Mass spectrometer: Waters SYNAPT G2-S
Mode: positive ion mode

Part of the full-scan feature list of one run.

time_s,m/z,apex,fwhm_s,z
22,788.4753,2.5e3,9,-
22,711.5017,2.4e3,9,-
22,788.6064,2.4e3,7,-
22,579.3581,2.3e3,6,-
22,186.9001,2.3e3,5,-
22,920.6487,2.3e3,10,-
22,156.8896,2.3e3,4,-
22,505.3863,2.2e3,9,-
22,441.3173,2.2e3,6,-
22,513.3195,2.1e3,5,-
22,769.5434,2.1e3,6,-
22,790.5504,2.0e3,8,-
22,658.5071,2.0e3,8,-
22,570.9131,1.9e3,9,-
22,744.5795,1.9e3,8,-
23,228.2684,6.4e4,6,1
23,752.5860,5.2e4,8,1
23,708.5603,5.1e4,8,1
23,233.1646,4.4e4,7,1
23,256.2993,4.4e4,7,1
23,796.6123,3.8e4,8,1
23,664.5340,3.6e4,9,1
23,453.1663,2.6e4,8,1
23,123.0553,2.5e4,8,1
23,840.6384,2.5e4,8,1
23,269.0989,2.2e4,9,1
23,616.4604,2.2e4,7,1
23,570.4194,2.0e4,7,-
23,660.4861,1.9e4,7,1
23,572.4345,1.9e4,7,1
23,288.2893,1.8e4,7,1
23,284.3307,1.7e4,7,1
23,704.5125,1.6e4,7,1
23,415.2102,1.6e4,7,1
23,528.4087,1.6e4,7,1
23,571.4251,1.4e4,7,2
23,244.2633,1.4e4,8,1
23,884.6645,1.3e4,8,1
23,415.2524,1.3e4,8,1
23,371.2266,1.2e4,7,-
23,520.3318,1.2e4,7,1
23,476.3053,1.2e4,7,1
23,748.5388,1.1e4,7,1
23,149.0232,1.1e4,8,-
23,608.3859,1.1e4,9,1
23,484.3826,1.1e4,7,1
23,133.0859,1.0e4,7,-
23,459.2796,1.0e4,8,1
23,255.1462,1.0e4,8,-
23,358.9792,1.0e4,8,-
23,503.3044,8.7e3,8,1
23,422.2929,8.6e3,7,1
23,432.2793,8.5e3,7,-
23,327.2005,8.4e3,7,-
23,119.0857,7.7e3,8,-
23,316.3202,7.7e3,8,-
23,381.2964,7.6e3,7,-
23,928.6901,7.5e3,8,1
23,702.4985,7.3e3,7,-
23,792.5647,6.9e3,8,1
23,272.2942,6.7e3,8,-
23,167.9933,6.6e3,7,-
23,565.3565,6.4e3,7,-
23,360.9768,6.2e3,7,-
23,323.2249,6.1e3,7,-
23,411.3610,5.7e3,9,1
23,295.1938,5.7e3,8,-
23,250.1774,5.6e3,9,-
23,516.2416,5.3e3,8,-
23,443.2665,5.2e3,7,-
23,696.4358,4.9e3,8,1
23,726.4453,4.9e3,7,1
23,89.0598,4.7e3,8,-
23,106.0288,4.7e3,6,-
23,388.2531,4.6e3,7,-
23,423.3292,4.6e3,8,-
23,747.5300,4.5e3,8,-
23,336.3252,4.4e3,9,-
23,467.3555,4.3e3,8,-
23,553.3924,4.2e3,7,1
23,647.4111,4.1e3,7,-
23,465.3406,4.0e3,10,-
23,308.2945,4.0e3,8,-
23,725.5176,4.0e3,9,2
23,511.3813,3.9e3,7,-
23,509.3670,3.8e3,8,1
23,722.5043,3.7e3,8,-
23,438.2661,3.7e3,6,-
23,804.4867,3.7e3,7,-
23,266.1718,3.6e3,8,-
23,219.1489,3.6e3,6,-
23,562.9133,3.5e3,9,2
23,105.0699,3.4e3,8,-
23,555.4084,3.4e3,8,-
23,839.2859,3.4e3,8,-
23,584.9265,3.4e3,8,2
23,816.6383,3.3e3,8,-
23,415.0413,3.3e3,8,-
23,518.8870,3.3e3,8,2
23,606.9403,3.3e3,8,2
23,678.4770,3.3e3,7,-
23,621.3683,3.2e3,8,1
23,332.3307,3.2e3,8,-
23,111.1169,3.1e3,7,-
23,860.6641,3.1e3,8,-
23,679.4044,3.1e3,9,-
23,505.3102,3.1e3,9,-
23,555.2974,3.1e3,8,-
23,268.2627,3.0e3,9,-
23,78.0339,2.9e3,5,-
23,740.4627,2.9e3,9,-
23,409.1819,2.9e3,5,-
23,760.4602,2.9e3,7,-
23,339.1980,2.8e3,8,-
23,784.4875,2.8e3,7,-
23,440.2111,2.8e3,6,-
23,283.1738,2.8e3,7,-
23,549.3362,2.8e3,8,-
23,744.4489,2.8e3,9,-
23,368.4244,2.8e3,8,-
23,904.6904,2.7e3,10,-
23,513.3843,2.7e3,6,-
23,832.5034,2.7e3,8,-
23,173.1325,2.6e3,9,-
23,226.1801,2.6e3,7,-
23,936.5655,2.6e3,8,-
23,814.4994,2.6e3,7,-
23,163.1480,2.6e3,9,-
23,650.9668,2.6e3,9,2
23,489.2082,2.5e3,10,-
23,254.2473,2.5e3,9,-
23,823.3126,2.5e3,9,-
23,628.9516,2.4e3,8,2
23,240.2322,2.4e3,8,-
23,702.5341,2.3e3,8,-
23,285.0939,2.3e3,9,-
23,766.5283,2.3e3,7,-
23,535.3323,2.3e3,6,-
23,700.4220,2.2e3,8,-
23,179.0638,2.2e3,11,-
23,733.5142,2.2e3,9,-
23,247.1799,2.2e3,4,-
23,540.4595,2.2e3,9,-
23,265.1638,2.2e3,9,-
23,716.4351,2.1e3,11,-
23,365.1564,2.1e3,7,-
23,526.8852,2.1e3,5,-
23,791.5556,2.1e3,8,-
23,175.1478,2.1e3,9,-
23,409.3453,2.1e3,5,-
23,467.2453,2.1e3,9,-
23,592.9238,2.1e3,7,-
23,362.3020,2.0e3,6,-
23,353.9846,2.0e3,4,-
23,423.2190,2.0e3,8,-
23,546.3988,2.0e3,6,-
23,748.0327,1.9e3,8,-
23,421.3149,1.9e3,6,-
23,880.6177,1.9e3,8,-
23,828.5139,1.9e3,6,-
23,1016.7440,1.8e3,5,-
23,721.5047,1.8e3,10,-
23,587.4113,1.8e3,5,-
23,623.3834,1.7e3,9,-
23,83.0856,1.7e3,11,-
24,338.3413,3.8e5,8,1
24,227.2003,4.9e4,9,1
24,321.3146,3.2e4,9,1
24,341.3044,3.1e4,8,1
24,309.2781,1.9e4,11,1
24,310.3097,1.7e4,9,1
24,360.3229,1.7e4,8,1
24,437.1924,1.6e4,7,1
24,188.6477,1.4e4,8,2
24,313.2731,1.3e4,8,1
24,303.3040,1.0e4,9,1
24,312.3252,8.3e3,8,1
24,487.3233,8.0e3,8,1
24,547.3293,7.4e3,9,1
24,531.3490,7.3e3,8,1
24,443.2968,6.6e3,8,-
24,591.3548,6.5e3,8,1
24,729.4910,6.4e3,8,1
24,393.2084,5.6e3,7,-
24,685.4655,5.6e3,8,1
24,575.3756,5.6e3,6,1
24,773.5158,5.4e3,9,1
24,445.3664,5.4e3,9,1
24,599.4294,5.4e3,7,1
24,349.1829,5.3e3,7,-
24,437.2339,5.2e3,8,-
24,305.1561,5.0e3,9,-
24,427.3559,5.0e3,9,-
24,597.4167,4.9e3,7,1
24,284.2943,4.8e3,9,-
24,635.3808,4.8e3,7,1
24,641.4409,4.7e3,8,1
24,619.4007,4.6e3,5,-
24,621.4168,4.4e3,9,-
24,429.3712,4.4e3,9,-
